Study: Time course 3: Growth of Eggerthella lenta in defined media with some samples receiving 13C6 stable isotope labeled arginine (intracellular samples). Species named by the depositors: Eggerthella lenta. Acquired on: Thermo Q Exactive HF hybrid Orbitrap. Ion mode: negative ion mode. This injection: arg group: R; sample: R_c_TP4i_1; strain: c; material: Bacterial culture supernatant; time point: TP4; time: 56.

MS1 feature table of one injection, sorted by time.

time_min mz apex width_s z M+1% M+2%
1.03 103.920 1.0e5 2 - - -
1.03 101.924 8.7e4 3 - - -
1.03 171.932 7.6e4 4 - - -
1.03 83.025 7.5e4 3 - - -
1.03 195.906 7.5e4 2 - - -
1.03 88.041 5.6e4 2 - - -
1.03 132.923 5.5e4 3 - - -
1.03 228.905 4.4e4 2 - - -
1.03 175.925 4.0e4 3 - - -
1.03 135.895 2.6e4 3 - - -
1.03 122.894 2.4e4 3 - - -
1.03 205.923 2.2e4 2 - - -
1.03 150.916 2.0e4 3 - - -
1.03 261.851 1.6e4 3 - - -
1.04 240.911 1.3e5 3 - - -
1.04 338.860 1.3e5 3 - - -
1.04 194.924 1.3e5 15 - - -
1.04 290.854 1.3e5 3 - - -
1.04 148.919 1.1e5 15 - - -
1.04 140.986 1.0e5 4 - - -
1.04 307.856 8.6e4 3 - - -
1.04 239.904 8.5e4 3 - - -
1.04 365.850 8.2e4 3 - - -
1.04 321.873 8.1e4 3 - - -
1.04 230.967 7.3e4 5 - - -
1.04 151.113 6.6e4 2 - - -
1.04 190.879 6.6e4 4 - - -
1.04 186.906 6.2e4 3 - - -
1.04 249.150 6.1e4 2 - - -
1.04 207.931 5.5e4 7 - - -
1.04 183.898 5.1e4 2 - - -
1.04 195.103 5.1e4 2 - - -
1.04 204.932 4.9e4 3 - - -
1.04 286.052 4.8e4 2 - - -
1.04 100.954 4.8e4 8 - - -
1.04 334.864 4.7e4 3 - - -
1.04 190.888 4.3e4 3 - - -
1.04 87.925 4.1e4 4 - - -
1.04 172.958 3.8e4 6 - - -
1.04 353.849 3.8e4 3 - - -
1.04 482.789 3.6e4 2 - - -
1.04 335.862 3.5e4 2 - - -
1.04 246.927 3.4e4 2 - - -
1.04 250.921 3.3e4 2 - - -
1.04 180.919 3.1e4 2 - - -
1.04 340.854 3.0e4 3 - - -
1.04 246.864 2.9e4 3 - - -
1.04 152.035 2.8e4 2 - - -
1.04 188.904 2.7e4 2 - - -
1.04 493.820 2.6e4 3 - - -
1.04 351.868 2.5e4 3 - - -
1.04 302.899 2.3e4 3 - - -
1.04 368.858 2.3e4 2 - - -
1.04 297.244 2.1e4 2 - - -
1.04 158.939 2.0e4 3 - - -
1.04 256.893 1.9e4 3 - - -
1.04 130.936 1.7e4 3 - - -
1.04 379.866 1.4e4 3 - - -
1.04 309.859 1.3e4 3 - - -
1.05 349.868 1.3e5 4 - - -
1.05 164.072 1.2e5 5 1 11 -
1.05 271.228 1.0e5 4 - - -
1.05 188.941 8.2e4 4 - - -
1.05 390.871 7.0e4 5 1 34 -
1.05 202.929 7.0e4 4 - - -
1.05 297.171 6.5e4 2 - - -
1.05 168.989 6.1e4 3 - - -
1.05 186.934 5.9e4 4 - - -
1.05 249.922 5.8e4 4 - - -
1.05 285.909 5.8e4 4 - - -
1.05 366.858 5.2e4 3 - - -
1.05 277.145 5.1e4 3 - - -
1.05 227.895 5.0e4 3 - - -
1.05 157.931 5.0e4 4 - - -
1.05 101.024 4.8e4 21 - - -
1.05 313.239 4.6e4 4 - - -
1.05 98.949 4.5e4 4 - - -
1.05 185.948 4.0e4 5 - - -
1.05 190.918 3.9e4 3 - - -
1.05 128.072 3.8e4 9 - - -
1.05 275.880 3.8e4 3 - - -
1.05 360.881 3.7e4 3 - - -
1.05 194.906 3.6e4 4 - - -
1.05 264.889 2.9e4 3 - - -
1.05 196.922 2.8e4 3 - - -
1.05 307.155 2.8e4 3 - - -
1.05 123.902 2.7e4 3 - - -
1.05 95.025 2.7e4 4 - - -
1.05 84.991 2.6e4 3 - - -
1.05 156.934 2.3e4 3 - - -
1.05 143.952 2.2e4 4 - - -
1.05 414.323 1.9e4 4 - - -
1.05 269.176 1.8e4 4 - - -
1.06 282.099 9.9e4 2 - - -
1.06 298.943 5.2e4 4 - - -
1.06 258.081 3.5e4 14 - - -
1.07 144.045 1.1e5 3 - - -
1.07 163.897 1.0e5 5 - - -
1.07 215.869 8.5e4 4 - - -
1.07 118.924 8.1e4 6 - - -
